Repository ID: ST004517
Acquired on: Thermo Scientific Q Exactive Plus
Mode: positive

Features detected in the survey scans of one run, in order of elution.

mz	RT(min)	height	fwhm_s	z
319.2477	13.82	9.3e5	3	-
704.4957	13.82	4.5e5	5	-
806.5820	13.83	3.2e6	3	1
385.2556	13.83	2.5e6	4	-
403.7950	13.83	8.6e5	3	-
519.3287	13.83	7.3e5	2	-
363.2737	13.83	6.5e5	3	-
484.3474	13.83	5.4e5	5	2
441.3291	13.85	1.4e6	6	2
644.4572	13.85	9.5e5	5	-
97.4241	13.85	8.3e5	13	-
510.3630	13.85	6.7e5	3	-
660.4701	13.85	5.8e5	6	2
482.4040	13.86	3.5e6	3	1
468.3524	13.86	3.4e6	6	1
512.3783	13.86	3.0e6	5	1
556.4050	13.86	2.0e6	5	1
326.1962	13.86	1.4e6	3	-
429.2820	13.86	1.3e6	4	-
600.4307	13.86	1.1e6	5	-
285.1696	13.86	7.4e5	3	-
765.4957	13.86	4.9e5	6	-
723.4850	13.87	2.0e6	2	-
89.0584	13.87	1.2e6	7	-
85.1001	13.87	1.2e6	6	-
89.0600	13.87	1.1e6	6	-
638.4580	13.87	8.6e5	5	2
820.5971	13.87	8.6e5	4	-
676.4267	13.87	7.7e5	3	-
452.3129	13.87	6.3e5	3	-
473.3080	13.87	6.2e5	6	-
682.4838	13.87	5.1e5	7	2
517.3335	13.87	4.8e5	4	-
129.9874	13.87	4.8e5	17	-
743.5131	13.87	4.4e5	7	-
438.3783	13.89	3.7e6	3	1
848.6289	13.89	3.5e6	8	1
459.3461	13.89	2.5e6	2	-
679.4589	13.89	2.3e6	3	1
424.3626	13.89	5.7e5	3	-
688.4815	13.89	5.1e5	8	-
853.5831	13.89	4.9e5	9	1
394.3521	13.90	2.1e6	2	-
529.3809	13.90	1.3e6	3	2
632.4000	13.90	1.0e6	3	-
424.8184	13.90	1.0e6	9	2
435.8095	13.90	7.4e5	5	2
97.4250	13.90	5.5e5	5	-
635.4333	13.91	2.8e6	4	1
613.4517	13.91	1.3e6	2	-
433.3318	13.91	6.2e5	5	2
298.2739	13.91	5.8e5	5	-
327.2504	13.92	3.7e6	4	-
507.3683	13.92	2.5e6	3	2
501.3391	13.92	1.5e6	4	-
588.3728	13.92	1.3e6	3	-
616.4438	13.92	7.2e5	7	2
350.3262	13.92	5.7e5	7	-
498.8546	13.92	4.5e5	3	-
349.2735	13.94	3.5e6	3	1
544.3471	13.94	2.2e6	2	-
569.4253	13.94	2.1e6	3	-
686.4677	13.94	1.8e6	6	1
213.1847	13.94	1.3e6	3	-
227.2004	13.94	1.2e6	2	-
199.1690	13.94	1.2e6	3	-
594.4315	13.94	9.3e5	7	2
167.1429	13.94	8.5e5	3	-
171.1378	13.94	7.1e5	3	-
482.4200	13.94	5.6e5	5	-
398.2195	13.94	4.9e5	4	-
645.4459	13.94	4.5e5	7	-
732.5458	13.95	3.4e6	7	1
247.2420	13.95	3.1e6	3	-
600.4310	13.95	2.2e6	3	-
655.4585	13.95	1.9e6	3	-
396.2191	13.95	1.7e6	5	-
758.5245	13.95	1.5e6	5	1
572.4179	13.95	1.0e6	8	2
342.3000	13.95	1.0e6	3	-
185.1535	13.95	9.5e5	3	-
435.3311	13.95	8.1e5	3	-
181.1585	13.95	8.1e5	3	-
139.1116	13.95	6.4e5	3	-
657.4587	13.95	5.8e5	3	-
758.4871	13.95	5.1e5	5	-
338.3415	13.95	5.0e5	61	-
737.5011	13.95	4.6e5	5	-
261.2423	13.96	8.7e5	7	-
278.2688	13.96	4.9e5	4	-
500.3211	13.98	2.2e6	3	-
454.8289	13.98	1.4e6	3	2
391.2839	13.98	1.4e6	4	-
526.4306	13.98	1.2e6	3	-
465.8200	13.98	7.4e5	3	-
623.4334	13.98	5.5e5	6	-
413.2870	13.99	4.0e6	4	-
556.4052	13.99	3.0e6	3	1
482.4042	13.99	2.4e6	3	1
85.1001	13.99	1.8e6	3	-
417.3358	13.99	1.7e6	3	-
85.1016	13.99	1.5e6	4	-
550.4046	13.99	1.3e6	7	2
391.3047	13.99	8.6e5	4	-
163.9904	13.99	6.3e5	18	-
601.4206	13.99	6.3e5	3	2
89.0584	13.99	6.1e5	4	-
438.3786	14.00	3.5e6	3	-
864.6243	14.00	2.3e6	3	1
432.8159	14.00	1.8e6	3	-
146.9802	14.00	1.6e6	141	-
394.3523	14.00	1.6e6	4	-
774.5561	14.00	1.4e6	5	1
443.8070	14.00	1.4e6	3	2
165.1121	14.00	1.1e6	3	-
720.4516	14.00	8.4e5	3	1
553.7244	14.00	6.4e5	4	-
456.2951	14.02	2.8e6	2	1
482.3237	14.02	2.4e6	4	1
528.3917	14.02	1.6e6	6	2
461.2506	14.02	1.6e6	2	-
846.6137	14.02	9.5e5	7	1
649.4486	14.02	8.3e5	5	1
579.4076	14.02	7.8e5	3	2
746.5236	14.02	4.6e5	2	-
419.3162	14.03	3.8e6	4	2
730.4939	14.03	2.1e6	5	1
410.8030	14.03	1.9e6	3	-
421.7939	14.03	1.8e6	3	2
369.2611	14.03	1.5e6	4	-
283.2243	14.03	1.3e6	3	-
676.4264	14.03	1.3e6	3	1
557.3942	14.03	6.2e5	3	-
702.4989	14.03	5.8e5	2	-
506.3787	14.04	1.4e6	8	2
228.2322	14.04	1.2e6	4	-
658.4728	14.04	7.4e5	6	1
473.3081	14.04	5.5e5	3	-
462.3349	14.04	4.9e5	5	-
632.3998	14.05	1.4e6	3	1
388.7899	14.05	1.0e6	2	-
429.3183	14.05	8.6e5	3	-
781.5277	14.05	8.3e5	3	-
432.3240	14.05	4.7e5	7	-
281.2474	14.07	2.6e6	3	1
320.2794	14.07	2.5e6	3	-
316.2846	14.07	1.4e6	3	-
614.4467	14.07	1.1e6	5	-
564.2949	14.07	1.0e6	3	-
535.3813	14.07	5.7e5	6	2
588.3736	14.08	2.4e6	3	1
737.5011	14.08	1.9e6	3	1
570.4205	14.08	1.4e6	5	-
605.4227	14.08	1.1e6	5	-
81.3930	14.08	1.0e6	2	-
429.2822	14.08	8.2e5	2	-
440.3215	14.08	7.5e5	3	2
263.2369	14.08	7.5e5	3	-
394.2037	14.08	7.3e5	3	-
218.1189	14.08	6.3e5	3	-
715.5194	14.08	5.7e5	3	-
343.2218	14.08	4.7e5	3	-
513.3683	14.09	7.1e5	5	-
457.2801	14.11	8.6e5	4	1
479.2618	14.11	5.9e5	3	-
295.1726	14.11	5.9e5	4	-
380.3004	14.12	3.6e6	3	1
544.3472	14.12	3.4e6	3	1
818.5822	14.12	2.7e6	7	1
693.4749	14.12	2.7e6	3	1
561.3967	14.12	1.6e6	6	-
484.3657	14.12	1.1e6	9	2
671.4934	14.12	8.1e5	3	1
507.3676	14.12	8.1e5	6	2
539.4145	14.12	7.7e5	5	-
549.3025	14.12	6.2e5	3	-
487.3238	14.12	5.0e5	5	-
491.3554	14.12	4.9e5	6	2
774.5555	14.13	7.6e5	3	-
627.4669	14.15	1.7e6	3	1
485.3552	14.15	1.2e6	6	2
200.2006	14.15	1.1e6	4	-
665.4225	14.15	5.3e5	3	-
505.2763	14.16	2.4e6	3	-
463.3421	14.16	2.3e6	4	2
730.5300	14.16	1.5e6	3	1
336.2741	14.16	9.5e5	3	-
507.2703	14.16	8.8e5	3	-
485.2888	14.16	6.9e5	3	-
579.4069	14.16	5.2e5	5	-
689.4926	14.16	4.5e5	8	2
583.4409	14.17	3.6e6	3	-
554.4258	14.17	2.6e6	5	-
394.3159	14.17	1.9e6	3	1
744.5093	14.17	1.3e6	5	1
399.2713	14.17	1.2e6	3	-
621.3965	14.17	9.2e5	4	-
628.4984	14.17	9.0e5	2	-
443.2974	14.17	8.7e5	5	-
645.4659	14.17	7.6e5	7	-
